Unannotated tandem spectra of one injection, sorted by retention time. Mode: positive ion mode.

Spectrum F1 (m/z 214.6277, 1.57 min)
213.117 7
213.092 5
211.143 3
206.105 3
195.126 8
185.126 29
183.142 5
181.095 3
174.057 3
171.112 4
166.122 5
157.133 20
147.110 3
147.079 7
147.049 3
143.118 7
131.051 5
130.050 100
130.008 4
129.065 3
127.087 3
115.087 20
102.050 5
101.067 4
98.064 3
94.065 3
86.092 4
84.043 29

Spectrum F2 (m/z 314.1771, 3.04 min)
304.147 3
303.155 5
303.115 3
302.148 13
296.097 4
284.145 4
283.156 3
269.164 6
252.135 9
246.129 17
245.125 62
240.114 3
230.159 11
229.152 28
229.116 8
225.138 3
218.133 16
217.132 100
174.116 4
173.092 3
167.078 4
155.083 6
132.105 6
121.086 4
120.079 9
112.042 4
87.103 5
86.096 35

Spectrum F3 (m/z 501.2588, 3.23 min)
453.248 11
390.181 8
365.208 6
340.158 20
337.228 7
312.183 14
272.157 7
263.143 7
261.124 13
247.142 9
245.128 8
231.115 11
231.091 8
230.113 100
229.155 11
226.113 11
215.140 31
213.086 7
212.102 10
201.125 8
198.121 8
195.116 8
185.092 7
183.152 11
173.126 21
133.059 10
116.070 15
86.098 6

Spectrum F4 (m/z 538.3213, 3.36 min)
538.317 15
427.258 3
340.166 4
329.221 6
328.218 10
326.205 4
284.124 3
244.129 6
235.107 3
230.110 4
229.155 12
228.134 4
218.092 3
217.140 4
216.143 16
215.138 100
213.152 4
212.107 3
211.144 5
200.139 3
195.119 5
183.113 3
173.127 3
173.090 3
169.135 6
147.074 3
116.068 6
86.096 3

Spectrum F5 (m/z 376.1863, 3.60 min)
376.182 100
374.262 20
374.157 13
358.183 17
332.161 13
299.101 12
281.156 20
265.161 12
265.135 13
263.132 12
249.116 14
246.152 16
245.148 34
245.114 15
237.176 14
234.148 12
231.157 19
229.152 37
229.115 15
195.153 17
187.087 14
183.136 12
174.115 12
168.104 18
168.083 15
167.078 15
130.066 38
116.074 27

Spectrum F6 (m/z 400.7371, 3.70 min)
399.100 11
385.185 10
362.190 13
342.216 13
325.185 10
257.078 10
251.148 26
249.127 11
242.181 13
239.127 12
229.152 39
225.132 14
216.076 15
215.141 14
213.119 11
202.132 14
201.122 11
197.131 17
184.143 12
183.047 11
176.102 17
175.085 12
165.059 13
154.094 14
150.057 10
120.088 10
116.068 100
86.099 17

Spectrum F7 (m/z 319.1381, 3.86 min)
319.139 100
300.174 7
293.144 4
278.136 7
277.123 28
264.209 10
263.140 8
259.133 4
259.007 3
254.873 3
249.125 11
247.283 5
233.139 20
231.129 14
225.222 3
213.078 7
193.129 9
122.029 6
97.905 3

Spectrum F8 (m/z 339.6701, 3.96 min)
338.135 11
327.163 7
326.146 16
325.142 100
292.203 19
291.858 4
260.046 7
258.067 33
254.083 13
247.113 14
240.047 14
239.998 10
239.057 14
231.124 16
230.096 7
229.146 13
219.113 8
213.100 7
197.042 13
195.065 10
180.098 10
171.788 4
163.054 14
162.057 10
159.068 9
116.071 69
109.029 14

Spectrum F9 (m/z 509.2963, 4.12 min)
509.302 25
494.288 11
482.216 15
409.275 15
396.209 11
395.235 13
394.236 56
380.158 22
366.231 22
282.151 27
281.148 100
273.126 21
261.139 11
249.135 12
245.116 11
230.156 18
229.153 24
229.126 16
216.143 14
215.139 28
212.103 11
211.140 11
211.119 13
184.099 11
183.148 15
117.067 14
116.068 19
104.049 11

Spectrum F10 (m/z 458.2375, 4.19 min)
456.295 20
454.278 18
440.260 24
423.025 19
386.156 20
371.196 17
352.131 21
330.146 18
325.170 20
324.121 17
300.176 24
287.130 21
279.175 25
247.032 21
242.132 18
233.087 21
229.148 100
217.077 16
199.107 16
196.122 20
185.109 17
184.171 16
184.142 20
176.113 19
130.071 17
118.081 37
106.045 22
86.083 19

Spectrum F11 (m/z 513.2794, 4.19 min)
510.286 16
486.270 15
472.283 14
439.287 17
398.184 19
374.135 14
342.179 33
329.131 15
326.195 18
315.136 15
310.088 16
299.134 14
294.169 15
283.103 19
280.150 15
273.124 15
263.132 32
245.112 100
230.159 16
230.123 17
229.159 19
227.109 35
217.139 16
208.109 19
171.144 15
155.091 18
133.050 17
120.076 13

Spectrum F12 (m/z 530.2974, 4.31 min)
401.192 8
376.230 8
354.179 10
326.207 11
311.121 8
308.139 10
302.161 13
299.144 9
286.144 11
284.140 9
274.131 8
274.092 9
266.153 12
265.122 10
264.081 8
263.145 8
243.074 9
230.163 10
229.153 100
212.143 10
188.123 9
185.132 13
183.147 8
166.072 8
165.056 10
155.086 10
127.086 12
120.078 8

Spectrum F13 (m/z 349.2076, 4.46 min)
343.150 8
308.225 10
307.206 11
297.238 8
278.121 10
259.122 76
249.192 9
244.200 6
234.144 10
232.130 17
231.120 100
230.156 21
230.123 19
229.152 89
221.086 6
211.142 11
208.073 8
197.087 11
193.098 14
190.115 13
186.058 15
183.146 12
183.100 10
173.062 10
164.056 11
155.056 10
146.034 17
132.103 9

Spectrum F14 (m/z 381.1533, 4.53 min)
381.155 100
379.256 3
354.222 3
344.195 3
337.160 2
326.172 3
280.139 4
280.100 2
273.138 5
273.108 2
268.065 2
255.218 2
240.078 3
240.057 3
231.124 11
231.089 2
227.062 2
217.130 5
199.103 2
194.105 3
178.053 3
172.117 2
167.066 4
163.059 3
118.088 4
106.035 2
105.034 16
105.013 6

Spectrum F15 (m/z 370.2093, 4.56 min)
309.157 3
308.150 4
302.128 3
301.126 52
301.063 4
291.088 3
275.138 4
274.125 8
273.133 100
273.091 6
269.049 4
256.129 4
231.131 4
231.088 7
230.158 11
230.114 4
229.152 88
211.153 3
209.122 3
206.050 10
205.061 4
188.045 7
183.151 7
182.080 3
178.061 20
160.051 12
132.103 12
111.116 4

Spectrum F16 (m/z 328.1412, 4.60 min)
326.146 19
326.020 31
310.237 21
310.126 49
298.105 18
289.117 21
285.274 43
259.106 23
257.116 20
246.125 18
245.128 58
244.126 100
239.121 24
238.111 18
229.154 19
227.104 42
213.155 46
210.124 20
202.097 22
201.097 26
201.065 22
185.167 88
176.089 18
176.010 24
120.048 18
116.070 27
114.139 27
95.085 27

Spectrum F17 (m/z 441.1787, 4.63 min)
441.174 22
439.302 17
394.103 18
379.092 17
375.166 20
326.244 23
308.140 71
304.099 17
295.128 21
280.146 100
277.106 26
244.128 41
227.198 23
213.144 18
213.069 37
212.082 16
211.140 24
195.055 31
185.059 28
184.054 20
183.148 28
173.125 18
169.125 20
167.059 16
165.053 20
137.055 21
115.077 25
86.102 28

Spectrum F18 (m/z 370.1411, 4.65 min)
353.135 37
352.123 78
348.097 21
325.133 44
324.128 100
323.174 20
306.118 24
302.181 29
299.025 18
281.081 17
278.127 52
273.136 26
257.077 14
256.185 12
256.064 40
251.077 12
241.160 15
238.060 18
229.060 19
228.072 16
223.138 17
214.071 12
211.048 21
195.058 17
185.069 52
185.050 18
167.057 32
160.043 17

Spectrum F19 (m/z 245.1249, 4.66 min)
245.125 100
229.118 15
227.189 17
226.134 13
217.140 14
211.111 17
198.181 20
181.091 17
123.111 22
118.078 45

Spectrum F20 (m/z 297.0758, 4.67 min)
297.072 100
295.187 11
283.051 17
282.050 42
257.235 17
253.042 11
225.057 12
224.028 9
210.015 17
157.820 14
133.054 16

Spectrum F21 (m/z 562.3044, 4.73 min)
559.347 12
472.246 15
469.263 13
455.260 26
454.777 12
427.266 16
392.223 16
345.180 20
344.181 100
342.172 14
327.162 15
326.174 21
317.099 13
296.175 12
295.165 96
245.125 22
229.154 26
229.117 12
227.099 39
217.140 20
211.151 12
201.132 12
199.145 25
199.106 22
171.145 13
147.079 12
136.076 12
118.086 52

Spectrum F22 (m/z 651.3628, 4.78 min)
514.038 21
471.198 22
440.249 20
391.167 23
372.170 27
358.171 23
344.185 21
341.930 20
335.123 22
327.189 32
326.208 57
326.170 44
298.168 44
295.140 23
279.129 23
256.144 20
247.113 28
244.131 100
244.086 29
231.091 20
230.153 20
229.158 21
211.143 32
185.163 24
183.148 27
173.125 24
172.113 20
169.126 31

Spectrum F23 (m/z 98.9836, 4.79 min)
98.985 100
80.972 22

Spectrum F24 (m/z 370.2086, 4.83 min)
337.206 4
328.174 3
303.141 5
302.137 4
302.114 3
301.124 27
274.126 7
273.135 26
262.195 3
255.126 3
255.102 3
253.152 4
244.164 3
231.122 6
230.166 6
230.140 6
229.152 100
229.110 4
228.102 3
217.081 3
212.113 3
211.140 16
207.052 4
188.052 4
183.146 4
166.120 5
132.114 4
86.098 13

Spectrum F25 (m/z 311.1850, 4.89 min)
309.208 12
293.177 38
275.198 20
270.061 21
255.116 100
242.737 6
238.122 7
237.100 35
236.035 16
233.168 6
229.177 9
209.107 26
177.091 14
156.110 17
154.036 18
92.867 6

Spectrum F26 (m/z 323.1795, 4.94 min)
323.179 100
317.097 18
279.128 5
275.954 6
259.795 14
255.112 9
248.129 15
97.989 17

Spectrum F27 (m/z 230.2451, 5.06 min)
230.243 100
193.141 16
188.243 5
185.133 23
181.086 14
177.168 15
143.056 5
139.112 13

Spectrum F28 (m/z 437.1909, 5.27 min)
437.193 100
433.390 3
432.342 4
400.679 3
395.119 7
321.154 11
246.234 9
211.117 12
202.072 9
198.965 3
183.144 8
175.103 9
173.956 3
140.137 6
120.841 3
116.064 7
110.073 11

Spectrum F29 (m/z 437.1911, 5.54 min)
437.194 100
435.311 9
337.288 6
230.123 11
203.177 18
99.980 12

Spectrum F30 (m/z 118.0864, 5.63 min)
118.087 100
102.141 3

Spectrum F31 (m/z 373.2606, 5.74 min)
356.260 19
355.259 49
333.174 19
329.216 19
309.044 19
295.199 24
264.211 9
253.204 15
244.229 13
227.206 100
227.071 5
226.222 40
147.065 57
146.948 24
129.054 18
111.079 17
111.048 30

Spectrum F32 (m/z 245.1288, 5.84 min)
245.130 100
221.149 14
221.127 15
211.076 6
186.779 4
175.796 16
173.991 12
165.109 10
137.134 22
120.080 17

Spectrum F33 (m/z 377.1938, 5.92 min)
358.141 23
297.234 100
262.975 12
140.142 28
114.036 18

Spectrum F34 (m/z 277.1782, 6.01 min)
269.064 5
259.165 11
229.997 18
222.126 3
221.119 100
219.134 11
219.105 13
219.058 15
205.108 21
203.109 36
203.075 12
193.119 21
175.113 14
165.053 80
162.115 10
161.095 21
126.061 21
120.027 3
107.052 16

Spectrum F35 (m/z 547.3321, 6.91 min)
547.333 11
545.380 6
527.236 6
509.280 6
490.304 3
489.298 9
488.296 10
487.294 100
487.152 12
433.232 7
432.218 13
431.234 27
431.184 3
421.917 6
416.169 4
376.172 24
375.172 74
375.012 5
372.775 4
320.107 6
320.078 10
319.107 61
280.261 5
266.128 6
264.049 10
263.046 50
241.953 5
148.055 7

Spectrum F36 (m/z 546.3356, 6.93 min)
531.506 7
489.310 8
488.300 30
488.265 21
487.292 66
487.228 16
483.314 12
432.243 16
432.148 13
431.236 77
410.505 5
377.166 28
376.178 37
375.171 100
375.120 22
360.112 9
339.228 9
334.354 13
320.112 17
319.108 71
301.007 14
266.061 10
265.060 12
264.192 10
263.048 38
197.100 11
194.118 6
119.087 26

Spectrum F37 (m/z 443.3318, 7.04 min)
443.330 100
441.363 11
441.290 6
425.394 3
425.349 4
397.875 4
334.043 2
247.166 3
240.221 7
206.195 5
175.195 2
175.073 6
92.056 5

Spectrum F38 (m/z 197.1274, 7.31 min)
197.128 100
169.120 12

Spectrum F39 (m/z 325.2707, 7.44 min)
325.272 100
323.353 7
285.065 5
280.140 2
267.260 3
231.150 2
178.965 2
175.211 2
167.870 2

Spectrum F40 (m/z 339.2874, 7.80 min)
339.285 100
321.320 16
301.252 17
253.066 5
210.114 5
196.850 5
179.878 6
174.924 6
133.052 18

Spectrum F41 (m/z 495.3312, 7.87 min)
495.335 17
493.336 15
493.274 11
450.273 8
449.317 22
394.236 7
381.298 10
381.243 7
356.184 7
354.224 7
351.156 11
339.174 16
337.187 7
326.170 33
324.184 13
323.180 100
323.143 14
321.209 7
309.168 24
307.166 8
295.184 14
293.163 15
293.129 8
279.163 11
265.139 41
221.154 7
209.115 8
193.121 37

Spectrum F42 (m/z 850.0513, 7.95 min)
809.975 9
808.971 22
807.985 100
807.867 11
774.538 9
695.986 17
675.982 12
652.067 12
633.319 12
496.068 11
485.798 12
478.029 11
451.954 8
407.179 15
385.180 17
353.267 11
337.937 11
335.903 15
323.735 9
276.983 19
257.157 9
250.954 10
245.934 9
234.971 10
219.075 11
213.120 10
202.168 10
175.994 12

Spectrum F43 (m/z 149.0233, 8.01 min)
149.024 100
144.164 6
130.043 19
121.021 38

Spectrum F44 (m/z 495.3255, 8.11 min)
449.312 35
437.329 15
437.302 18
339.182 42
327.177 30
327.152 15
326.164 84
325.151 15
323.183 100
309.166 66
295.184 35
293.172 21
284.163 39
279.167 23
278.192 14
254.161 22
251.119 15
237.085 15
235.167 17
228.078 18
223.091 25
203.060 17
195.054 16
162.902 16
139.038 28
124.048 19
117.097 20
109.035 15

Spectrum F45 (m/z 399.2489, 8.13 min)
399.249 100
397.325 7
397.205 3
382.114 3
302.139 5
301.114 13
226.793 2
208.917 6
199.112 6
188.776 2
151.151 8
146.096 5
143.015 5
132.101 8
105.074 2

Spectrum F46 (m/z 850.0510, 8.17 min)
850.044 41
846.540 9
809.008 27
808.004 100
807.919 9
694.994 9
677.018 8
675.991 15
655.926 14
591.351 7
579.458 10
571.363 7
543.973 12
441.965 12
431.933 7
391.950 9
389.992 7
350.959 10
309.181 7
299.930 10
285.819 7
261.255 12
258.964 17
237.090 10
226.980 8
206.892 8
195.102 10
175.097 10

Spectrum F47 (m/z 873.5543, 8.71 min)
873.546 100
871.444 5
659.354 33
634.321 5
618.319 8
586.839 6
561.258 6
538.418 6
510.439 6
473.277 9
470.348 7
456.285 5
451.341 5
435.347 10
421.326 5
405.135 9
399.098 7
331.245 8
327.111 9
313.273 14
285.243 7
278.264 9
275.136 8
272.230 7
271.225 12
269.243 6
210.077 7
120.964 5

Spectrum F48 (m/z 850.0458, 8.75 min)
850.048 34
808.999 35
807.998 100
655.970 13
543.956 13
528.490 10
523.939 12
509.379 9
471.957 10
441.283 9
429.957 12
395.060 16
391.333 12
388.778 12
373.152 11
365.311 9
353.969 11
346.090 15
319.924 26
316.149 13
301.031 12
259.910 10
236.967 9
233.988 14
232.919 9
217.149 12
175.986 10
117.087 13

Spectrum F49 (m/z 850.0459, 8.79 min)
850.057 33
807.998 100
676.008 9
675.984 9
662.975 6
655.982 11
585.097 6
543.956 6
523.945 6
451.958 11
449.951 7
449.345 6
440.972 7
431.893 6
411.903 9
395.826 6
391.938 6
373.036 11
368.964 8
321.229 7
319.927 6
316.906 6
300.939 10
299.928 9
248.921 8
223.076 7
175.987 7
173.995 8

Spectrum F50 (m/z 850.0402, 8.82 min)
850.052 55
813.272 9
808.993 17
808.002 100
750.667 11
675.987 10
675.953 10
542.440 10
523.943 14
523.477 10
515.970 9
451.954 9
441.228 9
395.929 12
317.933 9
309.979 14
299.926 9
299.058 10
285.969 10
277.940 10
269.934 12
248.913 11
246.838 10
245.942 9
230.873 9
225.043 13
211.152 17
175.988 15

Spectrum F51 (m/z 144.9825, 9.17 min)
144.981 100
131.963 11
121.967 99
121.948 23
121.844 13
119.849 6
104.963 10
103.958 18

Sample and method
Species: Staphylococcus epidermidis
Acquired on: maXis
Study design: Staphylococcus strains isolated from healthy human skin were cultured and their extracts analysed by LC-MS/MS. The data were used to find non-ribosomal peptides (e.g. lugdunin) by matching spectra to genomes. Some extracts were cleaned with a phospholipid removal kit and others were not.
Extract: methanol
Setting: healthy human skin isolate
Medium: Tryptic Soy Broth
Material: bacterial culture supernatant extract
Data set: Staphylococcus healthy skin isolates
